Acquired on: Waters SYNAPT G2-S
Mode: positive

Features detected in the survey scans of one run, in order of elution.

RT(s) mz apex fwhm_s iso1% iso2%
23 788.6059 3.5e2 32 - -
23 181.1591 3.5e2 28 - -
26 129.1031 3.1e2 37 - -
31 237.1956 8.9e2 45 - -
35 429.0894 9.4e2 40 - -
35 331.2053 8.8e2 25 - -
35 710.2099 5.8e2 41 - -
35 331.1526 3.2e2 25 - -
35 379.1943 3.1e2 37 - -
38 342.0185 7.6e2 48 - -
38 343.0138 4.7e2 32 - -
38 831.6824 3.6e2 20 - -
38 737.4871 3.3e2 37 - -
38 629.3119 3.3e2 41 - -
38 665.4239 3.1e2 32 - -
38 362.3659 3.1e2 32 - -
38 324.2303 2.6e2 37 - -
43 144.9280 3.5e2 28 - -
43 227.2014 3.4e2 44 - -
43 308.0252 3.1e2 28 - -
43 520.1376 2.4e2 37 - -
46 280.0953 6.2e2 32 - -
46 441.2957 4.3e2 45 - -
46 233.1622 4.0e2 32 - -
46 476.3105 3.6e2 32 - -
46 430.3851 3.2e2 24 - -
46 264.1961 3.0e2 25 - -
46 122.9807 2.7e2 37 - -
51 708.1361 5.8e2 35 - -
51 797.7390 4.3e2 33 - -
51 673.3421 4.3e2 40 - -
51 374.3402 3.9e2 28 - -
51 187.1271 3.8e2 28 - -
51 259.2818 3.4e2 44 - -
55 782.1360 6.5e2 37 - -
55 782.7177 4.6e2 52 - -
55 286.3092 4.0e2 44 - -
55 101.0086 2.9e2 25 - -
55 792.7104 2.8e2 48 - -
55 185.1164 2.4e2 37 - -
60 199.1828 5.8e2 20 - -
60 509.3580 5.5e2 17 - -
60 343.2956 5.5e2 24 - -
60 181.1353 5.0e2 44 - -
60 811.7479 2.9e2 32 - -
63 328.2127 4.5e2 24 - -
63 312.3606 3.3e2 40 - -
119 239.1484 1.3e3 29 - -
122 288.2888 1.2e3 37 - -
126 755.5337 1.4e3 41 - -
126 376.2588 1.3e3 24 - -
131 838.6058 1.4e3 38 - -
131 774.5819 1.3e3 29 - -
131 706.1330 1.2e3 33 - -
131 822.7445 7.1e2 29 - -
135 843.5095 1.3e3 41 - -
135 761.4463 1.2e3 29 - -
135 327.0767 1.2e3 45 - -
135 815.6413 8.1e2 26 - -
135 775.5984 7.2e2 22 - -
135 772.5214 6.9e2 33 - -
140 154.0505 1.5e3 26 - -
140 614.1786 1.1e3 138 - -
140 520.3007 1.1e3 38 - -
140 789.5232 1.1e3 38 - -
140 282.0509 1.0e3 62 - -
140 807.4999 9.4e2 58 - -
140 769.4750 9.4e2 24 - -
140 780.4925 9.2e2 55 - -
140 221.1384 8.6e2 58 - -
140 837.7593 8.2e2 33 - -
143 778.4741 1.3e3 46 - -
143 221.0845 1.1e3 170 - -
143 781.1372 1.1e3 29 - -
143 786.4518 9.6e2 38 - -
143 326.9648 9.5e2 165 - -
143 839.6159 7.3e2 29 - -
148 537.1624 1.5e3 41 - -
148 269.9652 1.4e3 46 - -
148 719.3644 9.9e2 38 - -
148 407.1659 9.5e2 29 - -
148 120.9829 9.4e2 34 - -
148 738.4474 8.4e2 26 - -
148 840.4288 7.6e2 41 - -
148 650.4320 6.7e2 21 - -
152 267.9677 1.5e3 24 - -
152 105.9546 1.5e3 55 - -
152 804.4783 1.5e3 34 - -
152 297.0453 1.3e3 87 - -
152 144.9824 1.2e3 130 - -
152 622.4033 1.1e3 36 - -
152 209.9150 1.0e3 26 - -
152 651.5332 9.4e2 21 - -
152 483.2187 9.1e2 67 - -
152 562.3448 8.7e2 34 - -
152 160.9016 8.6e2 43 - -
152 250.9403 8.3e2 26 - -
155 179.0352 1.4e3 46 - -
155 606.3706 1.4e3 50 - -
155 357.0123 1.3e3 50 - -
155 489.3155 1.2e3 58 - -
155 363.1404 1.0e3 41 - -
155 318.1303 1.0e3 21 - -
155 795.5036 1.0e3 38 - -
155 266.9987 9.8e2 50 - -
155 689.1968 9.7e2 138 - -
155 804.2425 8.4e2 169 - -
155 448.3409 8.3e2 16 - -
155 799.6629 7.9e2 33 - -
155 759.6403 7.7e2 24 - -
155 620.3887 7.7e2 55 - -
155 181.0337 6.1e2 99 - -
160 789.6052 1.3e3 21 - -
160 577.3672 1.1e3 29 - -
160 621.3948 1.0e3 51 - -
160 594.3654 9.8e2 29 - -
160 337.1251 9.1e2 33 - -
160 210.1847 7.6e2 157 - -
160 739.5001 7.5e2 22 - -
164 785.6456 1.6e3 41 42 -
164 154.0980 1.5e3 29 - -
164 783.1415 9.4e2 34 - -
164 195.1573 8.0e2 158 - -
164 543.2617 7.1e2 29 - -
164 459.4722 6.8e2 62 - -
169 167.0821 1.3e3 34 - -
172 805.4240 1.1e3 37 - -
172 538.2555 9.9e2 33 - -
172 786.5048 9.4e2 38 - -
172 650.3971 6.2e2 33 - -
177 159.0079 1.3e3 29 - -
177 500.2916 1.3e3 99 - -
177 195.1855 1.1e3 162 - -
177 825.6193 7.6e2 38 - -
177 514.3089 7.0e2 24 - -
177 585.3131 5.3e2 41 - -
181 550.3268 1.4e3 41 - -
181 375.2129 1.2e3 50 - -
181 798.5438 8.0e2 29 - -
181 450.2653 6.9e2 58 - -
181 283.0486 6.6e2 17 - -
184 137.0459 1.3e3 33 - -
184 285.3336 9.3e2 198 - -
184 801.6881 7.7e2 29 - -
184 457.2699 7.4e2 58 - -
184 237.2327 6.6e2 37 - -
189 207.0323 9.7e2 231 - -
189 347.1822 9.1e2 145 - -
189 289.1410 8.3e2 124 - -
193 552.3982 1.2e3 41 - -
193 846.5416 1.1e3 29 - -
193 580.2748 9.7e2 41 - -
193 219.1869 9.6e2 177 - -
193 139.1233 9.3e2 108 - -
193 822.5222 8.3e2 58 - -
193 119.0862 7.2e2 24 - -
193 118.0657 6.9e2 34 - -
193 822.5465 6.6e2 33 - -
193 293.2262 5.9e2 46 - -
198 539.2756 1.5e3 75 - -
198 769.5457 1.2e3 21 - -
198 387.2876 1.2e3 42 - -
198 227.1814 1.1e3 121 - -
198 530.3217 1.0e3 22 - -
198 209.2009 9.1e2 179 - -
198 416.0369 9.0e2 231 - -
198 346.3103 8.8e2 54 - -
198 327.0773 6.9e2 127 - -
198 211.1473 6.9e2 107 - -
198 157.1010 6.0e2 41 - -
198 197.1313 5.6e2 103 - -
201 548.2726 1.4e3 29 - -
201 175.0452 1.3e3 17 - -
201 503.3311 1.3e3 33 - -
201 515.3130 1.3e3 34 - -
201 538.3838 1.2e3 46 - -
201 805.5443 1.1e3 29 - -
201 578.2027 1.0e3 62 - -
201 496.3004 9.7e2 33 - -
201 820.5243 9.6e2 29 - -
201 784.4924 9.5e2 50 - -
201 351.0985 8.4e2 87 - -
201 213.1633 7.5e2 107 - -
201 224.1280 7.0e2 45 - -
201 185.1325 6.9e2 95 - -
201 594.2836 6.0e2 29 - -
201 618.3102 5.0e2 34 - -
206 359.2573 1.3e3 33 - -
206 580.2797 1.2e3 50 - -
206 429.0873 1.1e3 188 - -
206 475.2201 1.1e3 50 - -
206 401.2370 8.0e2 49 - -
206 536.2446 7.8e2 46 - -
206 141.0699 6.6e2 107 - -
206 417.0336 6.6e2 95 - -
206 551.3866 5.5e2 38 - -
206 166.1593 5.4e2 54 - -
210 459.2471 1.6e3 21 - -
210 482.3576 1.2e3 49 - -
210 538.1604 1.2e3 194 - -
210 237.1963 9.8e2 119 - -
210 552.2364 9.8e2 112 - -
210 497.3081 9.4e2 45 - -
210 159.1169 9.0e2 95 - -
210 631.1109 7.8e2 104 - -
210 515.2851 7.5e2 29 - -
210 171.1172 6.9e2 38 - -
210 226.1431 6.4e2 71 - -
210 253.1928 6.4e2 78 - -
210 831.6744 6.3e2 46 - -
210 258.1108 6.2e2 29 - -
210 551.3314 5.4e2 45 - -
213 810.6022 1.5e3 37 - -
213 429.2385 1.5e3 131 - -
213 125.0002 1.5e3 54 - -
213 464.3140 1.4e3 29 - -
213 130.1232 1.3e3 16 - -
213 282.0501 1.0e3 29 - -
213 460.2491 1.0e3 63 - -
213 125.0715 7.9e2 124 - -
213 170.1295 7.5e2 82 - -
213 169.1006 7.2e2 70 - -
213 138.0916 6.7e2 92 - -
213 594.3020 5.9e2 24 - -
218 752.2328 1.4e3 145 - -
218 484.2813 1.1e3 46 - -
218 225.1620 8.6e2 124 - -
218 165.0697 6.0e2 80 - -
218 155.0860 5.6e2 58 - -
218 328.2091 4.7e2 33 - -
222 462.2954 1.3e3 36 - -
222 237.1619 8.8e2 124 - -
222 501.2787 8.7e2 45 - -
222 120.9825 8.6e2 87 - -
222 400.2326 8.6e2 66 - -
222 128.0626 8.3e2 119 - -
222 176.8760 7.5e2 24 - -
222 503.3271 6.1e2 29 - -
227 518.2604 1.1e3 36 - -
227 520.2821 7.4e2 34 - -
227 728.2257 7.3e2 75 - -
227 149.0600 5.6e2 107 - -
227 572.3694 5.3e2 37 - -
227 341.3523 4.2e2 37 - -
230 784.5073 1.3e3 49 37 -
230 783.5803 1.3e3 25 - -
230 464.3096 1.2e3 37 - -
230 834.5206 9.4e2 58 - -
230 286.3098 5.3e2 100 - -
230 175.1326 4.7e2 49 - -
235 786.5852 1.5e3 34 - -
235 452.2764 1.2e3 42 - -
235 578.2340 1.1e3 78 - -
235 838.5599 9.3e2 37 - -
235 214.2528 9.0e2 168 - -
235 153.1390 8.1e2 73 - -
235 220.1335 7.7e2 34 - -
235 237.2319 7.2e2 189 - -
235 176.1073 5.5e2 172 - -
235 145.1019 5.4e2 69 - -
235 388.3921 5.3e2 200 - -
239 810.5171 1.4e3 32 - -
239 283.0318 1.4e3 24 - -
239 462.2984 1.0e3 37 - -
239 835.5214 8.3e2 54 - -
239 476.2744 7.8e2 46 - -
239 577.5144 6.2e2 112 - -
242 356.9637 1.4e3 20 - -
242 727.2259 1.3e3 112 - -
242 343.0425 1.0e3 20 - -
242 787.6107 1.0e3 32 - -
242 597.4835 8.2e2 29 - -
242 520.2632 7.1e2 34 - -
242 114.8937 7.0e2 29 - -
242 227.1847 5.8e2 34 - -
242 324.3253 5.6e2 159 - -
247 309.2196 9.9e2 37 - -
247 465.2644 8.3e2 66 - -
247 342.0167 8.2e2 165 - -
247 368.4244 7.6e2 255 - -
247 463.3028 7.1e2 66 - -
247 251.0464 6.2e2 79 - -
247 780.5588 5.2e2 32 - -
247 608.2328 5.1e2 49 - -
247 223.2160 5.1e2 49 - -
247 173.1328 4.5e2 32 - -
251 760.5906 1.1e3 45 - -
251 212.2372 1.1e3 247 - -
256 254.1174 1.4e3 29 - -
256 560.2595 1.3e3 100 - -
256 626.5231 1.2e3 46 - -
256 199.1805 1.0e3 102 - -
256 804.2369 9.3e2 37 - -
256 623.4972 8.4e2 49 - -
256 176.8755 7.5e2 20 - -
256 427.3870 6.8e2 25 - -
256 335.1241 6.7e2 46 - -
256 283.0479 6.7e2 17 - -
256 263.1786 6.6e2 29 - -
256 710.1213 5.4e2 37 - -
259 227.1424 1.4e3 46 - -
259 413.2653 1.1e3 36 - -
259 650.1676 9.8e2 25 - -
259 199.1481 9.5e2 132 - -
259 293.2251 7.7e2 20 - -
259 536.2387 7.4e2 37 - -
259 502.2570 6.3e2 24 - -
259 652.1635 6.1e2 29 - -
259 666.1407 5.3e2 29 - -
259 115.0548 4.9e2 41 - -
259 295.2405 4.1e2 24 - -
259 212.1645 4.0e2 42 - -
264 237.1942 8.5e2 32 - -
264 306.3071 8.5e2 103 - -
264 157.1014 8.4e2 61 - -
264 541.2613 7.9e2 29 - -
264 183.1165 7.5e2 129 - -
264 152.0621 5.6e2 32 - -
264 457.2702 5.3e2 37 - -
264 179.0850 4.8e2 79 - -
268 346.3098 9.1e2 180 - -
268 234.9398 9.1e2 20 - -
268 223.1471 8.5e2 132 - -
268 198.9673 6.4e2 24 - -
268 761.3892 5.2e2 41 - -
268 395.1655 5.0e2 41 - -
268 222.1704 4.4e2 29 - -
268 166.1598 4.3e2 62 - -
271 181.0101 1.1e3 20 - -
271 707.1174 8.0e2 66 - -
271 135.0666 7.1e2 32 - -
271 137.3302 7.0e2 32 - -
271 171.1166 5.6e2 32 - -
271 152.1071 5.5e2 102 - -
271 137.3108 5.4e2 25 - -
271 165.0702 5.4e2 42 - -
276 137.0949 1.2e3 29 - -
276 196.9840 9.1e2 24 - -
276 596.2966 7.4e2 95 - -
276 250.9136 7.3e2 20 - -
276 219.0359 6.3e2 24 - -
276 143.0855 5.1e2 42 - -
276 761.5879 5.0e2 20 - -
276 178.1233 4.6e2 29 - -
276 512.4096 4.0e2 24 - -
279 371.0635 1.2e3 147 - -
279 787.6611 7.7e2 29 - -
279 810.5824 5.4e2 24 - -
279 709.1282 4.4e2 29 - -
279 209.0097 3.3e2 62 - -
284 758.5704 1.6e3 32 - -
284 515.5357 1.1e3 210 - -
284 343.2946 8.7e2 95 - -
284 137.3040 7.0e2 20 - -
284 170.1289 6.4e2 20 - -
284 690.4999 4.3e2 22 - -
284 313.0386 3.8e2 17 - -
288 180.0328 8.3e2 24 - -
288 503.1058 8.3e2 170 - -
288 312.3623 4.1e2 66 - -
288 193.1456 3.1e2 20 - -
293 133.0640 1.2e3 292 - -
293 206.1177 1.1e3 25 - -
293 191.0553 7.7e2 90 - -
293 369.3828 7.6e2 242 - -
293 311.2045 6.7e2 54 - -
293 354.2858 5.7e2 49 - -
293 608.3784 3.7e2 41 - -
293 268.9780 3.7e2 74 - -
293 431.0848 3.4e2 57 - -
296 154.0733 1.2e3 24 - -
296 308.1823 1.0e3 53 - -
296 239.1497 8.3e2 20 - -
296 371.2590 7.4e2 49 - -
296 332.2444 6.2e2 37 - -
296 666.3844 5.2e2 74 - -
300 336.0520 1.4e3 12 - -
300 497.0583 1.4e3 17 - -
300 297.2174 9.9e2 44 - -
300 391.2845 9.8e2 25 - -
300 373.2710 9.6e2 20 - -
300 358.9790 7.7e2 17 - -
300 519.9851 7.5e2 17 - -
300 503.0482 7.1e2 17 - -
300 652.4070 6.8e2 102 - -
300 360.9760 5.8e2 17 - -
300 291.9953 4.5e2 17 - -
300 400.9824 4.4e2 66 - -
300 565.3048 4.4e2 32 - -
300 225.1956 3.6e2 42 - -
300 173.1318 3.1e2 25 - -
305 357.0675 1.2e3 115 - -
305 335.2354 7.1e2 37 - -
305 848.7645 4.8e2 52 - -
305 120.0811 4.4e2 24 - -
308 353.2469 1.5e3 45 - -
308 464.9850 7.7e2 20 - -
308 389.2665 7.3e2 42 - -
308 343.9916 6.1e2 193 - -
308 372.0642 5.4e2 54 - -
